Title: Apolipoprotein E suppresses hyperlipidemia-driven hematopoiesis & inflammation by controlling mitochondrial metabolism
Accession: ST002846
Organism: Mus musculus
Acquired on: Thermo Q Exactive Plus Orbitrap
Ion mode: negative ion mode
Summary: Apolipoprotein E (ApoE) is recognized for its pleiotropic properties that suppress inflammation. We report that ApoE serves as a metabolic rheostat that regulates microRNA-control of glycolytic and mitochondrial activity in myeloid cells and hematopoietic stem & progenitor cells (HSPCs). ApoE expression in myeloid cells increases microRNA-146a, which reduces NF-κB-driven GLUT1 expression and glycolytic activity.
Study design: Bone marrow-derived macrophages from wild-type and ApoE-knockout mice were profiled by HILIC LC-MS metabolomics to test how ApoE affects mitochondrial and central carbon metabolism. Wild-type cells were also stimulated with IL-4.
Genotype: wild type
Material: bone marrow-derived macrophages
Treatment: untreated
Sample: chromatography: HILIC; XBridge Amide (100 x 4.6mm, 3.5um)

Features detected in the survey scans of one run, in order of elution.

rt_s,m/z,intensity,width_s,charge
620,140.6676,9.5e5,21,-
620,304.8821,3.3e5,16,-
620,498.0560,3.0e5,16,-
620,386.8243,2.3e5,37,-
620,129.0561,2.2e5,29,-
620,68.0142,2.1e5,36,-
620,569.0069,2.0e5,15,-
620,88.5640,1.9e5,13,-
620,662.0147,1.9e5,11,-
620,341.1094,1.8e5,11,-
623,145.0510,4.6e5,8,-
623,141.0762,4.5e5,26,-
623,167.0329,4.4e5,10,-
623,249.0360,3.4e5,8,-
623,140.9897,2.8e5,11,-
623,226.0280,2.2e5,78,-
623,120.0167,2.1e5,49,-
625,222.6716,5.5e5,18,-
625,140.9604,4.8e5,15,-
625,141.1332,4.4e5,24,-
625,305.0521,2.4e5,26,-
625,768.0290,2.2e5,23,-
625,266.0788,1.7e5,29,-
627,801.0923,9.2e5,13,-
627,280.1039,6.3e5,10,-
627,313.1135,5.3e5,10,-
627,883.0972,4.0e5,8,-
627,249.0472,1.6e5,7,-
627,92.0257,1.5e5,13,-
628,103.0401,1.5e5,13,-
630,644.1323,9.0e5,13,-
630,726.1371,5.5e5,13,-
630,808.1407,4.6e5,8,-
630,144.0246,3.8e5,142,-
630,109.0409,2.4e5,16,-
630,331.0504,2.2e5,8,-
632,223.0096,1.1e6,44,-
632,242.0801,6.1e5,13,-
632,91.0303,2.4e5,18,-
632,141.8010,2.2e5,11,-
